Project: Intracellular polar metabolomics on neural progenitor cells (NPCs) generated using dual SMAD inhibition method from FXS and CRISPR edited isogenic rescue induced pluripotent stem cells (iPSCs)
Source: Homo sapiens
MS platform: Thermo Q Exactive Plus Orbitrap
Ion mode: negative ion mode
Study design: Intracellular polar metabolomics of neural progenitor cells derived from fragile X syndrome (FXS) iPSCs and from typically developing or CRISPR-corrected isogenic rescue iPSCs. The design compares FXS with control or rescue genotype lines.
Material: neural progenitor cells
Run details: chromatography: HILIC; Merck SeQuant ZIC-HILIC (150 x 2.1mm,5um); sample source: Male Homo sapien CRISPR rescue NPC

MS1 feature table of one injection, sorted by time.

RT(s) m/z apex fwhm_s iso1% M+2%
108 417.769 8.3e4 9 - -
108 407.390 7.6e4 6 - -
108 367.231 7.6e4 7 - -
108 437.436 7.6e4 9 - -
109 133.051 7.9e5 6 - -
109 838.562 5.7e5 9 49 -
109 810.530 5.4e5 10 48 -
109 812.546 5.0e5 11 45 -
109 814.561 3.2e5 9 48 -
109 859.535 3.0e5 9 48 -
109 836.545 2.7e5 9 42 -
109 784.514 2.1e5 7 - -
109 808.515 1.9e5 9 - -
109 378.745 1.8e5 9 - -
109 833.520 1.5e5 6 - -
109 834.527 1.5e5 6 81 -
109 369.301 1.3e5 9 - -
109 913.583 1.2e5 9 - -
109 493.500 1.2e5 7 36 -
109 419.785 1.1e5 6 - -
109 911.566 1.0e5 7 - -
109 406.776 1.0e5 6 - -
109 407.278 8.9e4 6 - -
109 392.761 6.5e5 8 48 -
109 393.769 3.8e5 7 52 -
109 309.174 2.7e5 7 23 -
109 279.164 2.3e5 6 - -
109 367.358 1.8e5 10 - -
109 379.753 1.7e5 7 - -
109 405.769 1.6e5 7 66 -
109 463.265 1.4e5 7 - -
109 564.345 1.3e5 10 - -
109 319.231 1.0e5 10 - -
109 395.389 9.6e4 6 - -
109 337.206 8.6e4 7 - -
109 653.302 8.3e4 11 39 -
109 368.361 7.6e4 9 - -
110 80.964 7.6e5 107 - -
110 764.526 5.6e5 13 - -
110 291.200 5.4e5 9 14 -
110 861.551 4.9e5 11 62 20
110 760.515 4.5e5 11 40 -
110 596.335 3.8e5 9 - -
110 368.263 3.1e5 7 25 -
110 758.499 2.7e5 10 39 -
110 487.289 2.5e5 10 - -
110 580.340 2.4e5 9 38 -
110 857.520 1.9e5 11 48 -
110 404.761 1.7e5 7 61 -
110 230.105 1.7e5 30 - -
110 776.558 1.6e5 11 - -
110 155.035 1.5e5 16 - -
110 451.452 1.4e5 10 - -
110 223.073 1.4e5 4 - -
110 353.201 1.1e5 9 - -
110 365.343 1.1e5 7 - -
110 333.280 1.1e5 11 - -
110 98.396 9.4e4 6 - -
110 479.375 8.8e4 6 - -
110 323.169 8.4e4 9 - -
111 277.185 5.3e5 8 16 -
111 321.220 3.8e5 9 - -
111 305.216 2.0e5 10 - -
111 333.171 1.6e5 9 - -
111 309.153 1.2e5 9 - -
111 381.374 1.0e5 10 - -
111 323.296 8.9e4 10 - -
111 353.343 8.4e4 9 - -
111 524.277 7.8e4 7 - -
111 337.311 7.6e4 6 - -
112 766.540 4.4e5 10 - -
112 239.060 3.5e5 14 - -
112 342.247 3.5e5 8 29 -
112 303.233 3.0e5 13 - -
112 223.028 2.9e5 13 - -
112 697.292 2.9e5 9 51 -
112 277.145 2.7e5 7 23 -
112 370.279 2.5e5 9 - -
112 751.550 2.3e5 16 - -
112 328.232 1.7e5 9 - -
112 738.509 1.3e5 11 - -
112 70.816 1.1e5 7 - -
112 449.249 1.0e5 9 - -
112 341.270 8.5e4 9 - -
112 295.137 7.6e4 7 - -
112 597.338 1.6e5 10 - -
112 688.493 1.5e5 16 - -
112 297.280 1.4e5 10 - -
112 354.247 1.3e5 10 - -
112 307.264 1.2e5 17 - -
112 535.521 1.0e5 10 48 -
112 341.306 7.5e4 10 - -
112 473.400 7.4e4 9 - -
113 165.040 5.9e5 13 - -
113 248.080 5.3e5 11 28 -
113 722.514 5.2e5 14 44 -
113 279.233 3.7e5 11 - -
113 509.289 3.6e5 9 24 -
113 765.529 3.0e5 13 - -
113 740.526 2.0e5 17 - -
113 842.556 1.5e5 10 - -
113 78.958 1.4e5 33 - -
113 870.587 1.3e5 14 - -
113 305.189 1.1e5 10 - -
113 283.111 1.1e5 10 - -
113 753.564 1.1e5 11 - -
113 240.205 9.5e4 9 - -
113 139.003 9.1e4 7 - -
113 322.224 8.8e4 9 - -
113 297.244 6.5e5 10 24 -
113 536.505 4.2e5 9 42 -
113 269.249 3.9e5 10 20 -
113 305.249 2.4e5 13 - -
113 388.156 2.3e5 10 - -
113 309.280 2.1e5 9 - -
113 286.215 1.8e5 7 - -
113 312.291 1.4e5 13 - -
113 295.228 1.3e5 13 - -
113 313.239 1.3e5 16 - -
113 314.247 1.3e5 7 - -
113 698.514 1.0e5 21 - -
113 543.442 1.0e5 10 - -
113 356.263 9.4e4 10 - -
113 538.520 7.6e4 10 - -
113 508.474 7.3e4 9 - -
115 269.212 8.5e5 9 16 -
115 253.217 6.9e5 13 18 88
115 750.546 4.6e5 18 - -
115 299.259 3.8e5 11 29 -
115 844.572 3.4e5 16 52 -
115 249.150 3.2e5 13 - -
115 714.509 3.2e5 17 51 -
115 767.544 2.6e5 16 59 -
115 107.037 2.4e5 14 - -
115 269.131 2.1e5 7 - -
115 724.529 1.9e5 16 - -
115 313.079 1.4e5 13 - -
115 135.019 1.4e5 6 - -
115 816.540 1.4e5 13 - -
115 267.233 1.1e5 11 - -
115 307.204 1.1e5 9 - -
115 218.104 9.3e4 6 - -
115 717.528 9.3e4 13 - -
115 225.222 9.0e4 7 - -
115 96.044 8.9e4 7 - -
115 327.254 8.8e4 10 - -
115 304.236 7.5e4 9 - -
115 399.158 7.5e4 4 - -
115 671.467 5.4e5 16 48 -
115 697.482 1.9e5 15 54 -
115 431.317 1.7e5 13 - -
115 643.435 9.9e4 18 - -
115 647.466 9.5e4 30 - -
115 445.273 9.3e4 13 - -
116 793.544 6.0e5 17 - -
116 336.327 3.2e5 9 27 -
116 674.486 3.1e5 23 - -
116 225.186 2.2e5 7 - -
116 849.606 1.5e5 24 - -
116 251.202 1.1e5 8 - -
116 91.176 1.0e5 21 - -
116 283.229 9.9e4 11 - -
116 741.528 8.7e4 6 - -
116 297.047 7.5e4 11 - -
116 239.201 2.7e5 10 - -
116 483.273 7.9e4 10 - -
116 270.208 7.8e4 7 - -
117 293.176 6.7e5 11 19 -
117 271.228 5.2e5 12 19 -
117 716.525 2.6e5 20 - -
117 752.561 2.4e5 20 - -
117 239.129 2.0e5 10 - -
117 82.945 9.4e4 10 - -
117 299.202 9.2e4 9 - -
118 645.451 4.1e5 17 42 -
118 236.105 1.1e5 11 - -
118 669.451 8.6e4 13 58 -
118 675.488 8.6e4 27 - -
118 283.192 8.1e4 10 - -
118 311.223 7.8e4 13 - -
118 323.099 7.2e4 199 - -
119 133.051 8.0e5 7 - -
119 213.186 5.1e5 11 - -
119 197.154 4.0e5 10 - -
119 794.554 3.9e5 27 - -
119 699.497 3.2e5 21 48 -
119 848.601 3.1e5 27 - -
119 790.523 2.6e5 14 - -
119 355.168 2.3e5 12 - -
119 221.154 1.7e5 16 - -
119 255.197 1.6e5 10 - -
119 806.593 1.5e5 17 - -
119 195.138 1.4e5 11 - -
119 726.545 1.3e5 23 - -
119 758.571 1.2e5 10 - -
119 257.212 1.0e5 13 - -
119 243.196 8.7e4 14 - -
119 244.138 7.3e4 7 - -
119 673.482 8.4e5 24 - -
119 385.179 3.5e5 7 21 -
